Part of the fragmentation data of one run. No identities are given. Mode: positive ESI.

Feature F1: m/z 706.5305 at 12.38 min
m_z: [111.045,233.094,253.057,277.109,279.081,280.147,297.095,324.153,326.162,379.322,390.244,428.330,446.346,498.385,500.391,702.519,703.492,706.523]
abundance: [2654,1919,2693,2654,2204,2163,2898,3183,3388,3264,3388,2408,5429,2123,2776,2531,3305,9999]

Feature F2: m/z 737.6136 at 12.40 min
m_z: [134.102,144.102,219.095,220.101,236.156,244.971,299.068,461.057,463.063,474.374,488.397,502.445,503.118,503.454,733.490,734.591,735.600,737.613]
abundance: [1719,1358,2095,1358,1833,2029,2636,2062,1261,1473,1374,6611,1882,1571,1261,8345,2685,9999]

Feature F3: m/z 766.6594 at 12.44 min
m_z: [236.149,252.143,379.224,470.380,482.387,484.395,500.393,501.398,501.455,502.407,503.413,528.440,529.427,541.318,762.626,763.517,763.627,766.656]
abundance: [4157,738,589,641,1311,1229,3144,1304,596,4404,1833,1282,574,596,954,752,909,9999]

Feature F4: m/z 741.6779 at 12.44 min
m_z: [146.124,147.068,220.097,222.088,239.093,281.048,299.062,301.063,355.068,359.024,380.315,430.097,502.446,503.108,503.451,737.619,738.619,741.678]
abundance: [2167,2896,2531,2188,2702,3219,6331,2854,2466,5859,3067,3067,9848,4011,5022,3390,2896,9999]

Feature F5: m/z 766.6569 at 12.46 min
m_z: [144.104,236.150,474.387,482.387,483.379,484.403,485.402,491.386,500.400,501.400,502.410,503.413,530.400,762.614,763.530,763.625,764.803,766.656]
abundance: [1251,1731,667,1028,514,695,667,584,3093,1223,2369,1633,445,626,820,1063,466,9999]

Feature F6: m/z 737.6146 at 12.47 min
m_z: [221.088,281.051,299.060,380.324,439.388,470.382,472.361,488.397,489.405,502.448,503.106,503.450,733.573,734.503,734.593,735.492,735.595,737.609]
abundance: [2030,1662,3113,2996,1469,1605,1489,1392,2764,9999,1527,1624,2977,2920,5937,3403,6611,8644]

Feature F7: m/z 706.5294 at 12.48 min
m_z: [144.102,185.143,227.200,255.231,326.163,327.182,390.243,428.340,438.291,439.283,446.348,447.348,482.391,500.396,702.466,703.464,703.518,706.522]
abundance: [4582,3125,3125,2291,2447,3073,2917,3698,6459,3332,5000,3906,3593,3437,2968,4011,3020,9999]

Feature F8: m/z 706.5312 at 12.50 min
m_z: [200.130,236.152,262.139,280.147,352.138,380.327,392.271,428.338,436.271,438.291,446.352,447.354,594.386,615.589,702.612,703.484]
abundance: [6889,7294,5404,6079,5269,7969,5539,8913,8913,9999,9729,5944,7429,7969,6349,9999]

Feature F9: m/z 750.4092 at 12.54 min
m_z: [489.413,501.404,537.322,693.347,695.352,709.383,710.387,711.259,711.385,712.391,713.385,747.520,748.440,748.513,748.608]
abundance: [465,794,489,730,762,9999,5356,409,3921,2060,513,674,569,569,1171]

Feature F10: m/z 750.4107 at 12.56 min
m_z: [313.269,693.346,695.343,709.380,710.383,711.381,712.386,713.381,747.537,748.559,748.627]
abundance: [510,730,643,9999,6274,4663,2729,411,707,435,545]

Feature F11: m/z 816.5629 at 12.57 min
m_z: [231.104,259.098,260.107,277.109,305.103,323.112,359.235,538.259,539.265,704.436,753.548,756.544,757.528,759.494,813.557,814.552,814.647,816.558]
abundance: [4787,2046,1776,3437,2934,8534,1699,3049,6215,3012,1911,1795,2895,4362,3166,5405,1680,9999]

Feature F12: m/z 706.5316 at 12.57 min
m_z: [134.093,260.131,280.150,306.136,326.165,334.124,370.145,428.330,429.337,436.264,446.342,447.343,464.260,482.275,594.400,667.260,703.508,706.529]
abundance: [1295,1384,2365,1562,1250,2165,1584,1629,1384,1540,2455,1361,1272,4575,1853,1361,1719,9999]

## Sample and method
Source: Cyanobacteria
Mass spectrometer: maXis
Preparation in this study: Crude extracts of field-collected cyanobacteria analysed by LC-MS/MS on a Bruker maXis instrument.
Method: maXis LC-MS/MS
Material: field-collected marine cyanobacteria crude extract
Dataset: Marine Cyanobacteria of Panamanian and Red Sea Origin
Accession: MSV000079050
